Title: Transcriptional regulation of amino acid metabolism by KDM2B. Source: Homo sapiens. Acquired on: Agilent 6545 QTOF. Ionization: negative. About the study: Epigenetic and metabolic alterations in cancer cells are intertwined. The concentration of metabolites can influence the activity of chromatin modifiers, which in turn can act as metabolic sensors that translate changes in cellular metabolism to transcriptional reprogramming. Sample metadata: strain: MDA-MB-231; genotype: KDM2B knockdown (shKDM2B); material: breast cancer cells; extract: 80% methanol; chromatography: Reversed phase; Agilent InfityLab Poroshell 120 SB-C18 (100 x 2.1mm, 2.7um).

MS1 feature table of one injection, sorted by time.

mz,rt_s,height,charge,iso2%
164.835,790,1.0e5,-,-
288.035,790,8.7e4,-,-
425.024,790,8.2e4,-,-
162.838,790,3.2e5,-,-
472.224,790,5.1e4,-,-
795.505,791,2.6e5,1,13
785.475,791,2.6e5,1,36
437.240,791,1.2e5,1,-
367.020,791,1.0e5,-,-
525.020,791,8.1e4,-,-
501.189,791,7.4e4,-,-
488.238,791,5.5e4,-,-
615.028,791,4.6e4,-,-
473.004,792,2.4e5,-,-
483.008,792,1.9e5,-,-
439.002,792,1.2e5,-,-
485.026,792,1.0e5,-,-
531.010,792,1.0e5,-,-
577.031,792,9.2e4,-,-
457.031,792,8.9e4,-,-
283.101,792,2.1e5,1,-
451.039,792,2.1e5,-,-
331.047,792,9.6e4,-,-
255.160,792,8.9e4,-,-
575.016,792,5.5e4,-,-
623.057,792,4.9e4,-,-
466.021,792,3.7e4,-,-
455.015,793,3.0e5,1,-
431.229,793,2.6e5,1,-
370.995,793,1.4e5,-,-
479.034,793,1.4e5,-,-
493.049,793,8.2e4,-,-
609.039,793,6.7e4,-,-
637.033,793,3.7e4,-,-
429.017,794,1.1e5,-,-
563.017,794,8.9e4,-,-
349.011,794,7.8e4,-,-
329.234,794,6.6e4,-,-
488.023,794,4.5e4,-,-
502.040,794,3.6e4,-,-
397.011,795,1.1e5,-,-
265.033,795,1.0e5,-,-
443.015,795,1.0e5,1,-
349.056,795,6.9e4,-,-
485.005,795,1.0e5,-,-
545.027,795,1.0e5,-,-
463.003,795,9.7e4,-,-
285.171,795,9.3e4,-,-
541.051,795,6.2e4,-,-
402.045,795,5.0e4,-,-
271.192,796,7.4e4,-,-
513.019,796,1.1e5,-,-
194.030,796,5.7e4,-,-
298.994,796,5.6e4,-,-
268.986,796,5.4e4,-,-
201.022,796,3.5e4,-,-
435.008,797,1.7e5,-,-
527.034,797,9.1e4,-,-
333.077,798,2.9e5,-,-
393.063,798,1.6e5,1,-
264.991,798,1.5e5,-,-
595.022,798,9.0e4,-,-
605.025,798,3.8e4,-,-
399.008,798,1.0e5,-,-
525.056,798,7.4e4,-,-
315.008,798,5.4e4,-,-
487.020,799,3.0e5,-,-
469.029,799,2.7e5,-,-
411.008,799,1.2e5,-,-
515.016,800,1.6e5,-,-
449.024,800,1.5e5,-,-
529.031,800,1.4e5,-,-
421.012,800,1.3e5,-,-
332.042,800,1.1e5,-,-
331.001,800,9.1e4,-,-
396.992,800,1.1e5,-,-
459.028,800,8.8e4,-,-
897.517,800,3.7e4,-,-
287.187,800,3.5e4,-,-
669.041,800,3.4e4,-,-
348.087,801,1.6e5,-,-
394.094,801,5.1e4,-,-
187.133,802,1.9e5,-,-
301.166,802,1.3e5,1,-
285.207,802,8.5e4,-,-
243.160,803,1.8e5,1,-
269.140,803,4.0e4,-,-
266.115,804,1.6e5,1,-
485.026,804,1.1e5,-,-
377.004,804,9.6e4,-,-
227.129,804,5.5e4,-,-
605.026,804,4.2e4,-,-
470.033,804,4.1e4,-,-
503.016,805,1.0e5,-,-
415.021,805,9.9e4,-,-
495.010,805,9.2e4,-,-
425.005,805,9.1e4,-,-
311.013,805,4.9e4,-,-
267.006,805,3.7e4,-,-
374.990,806,1.5e5,-,-
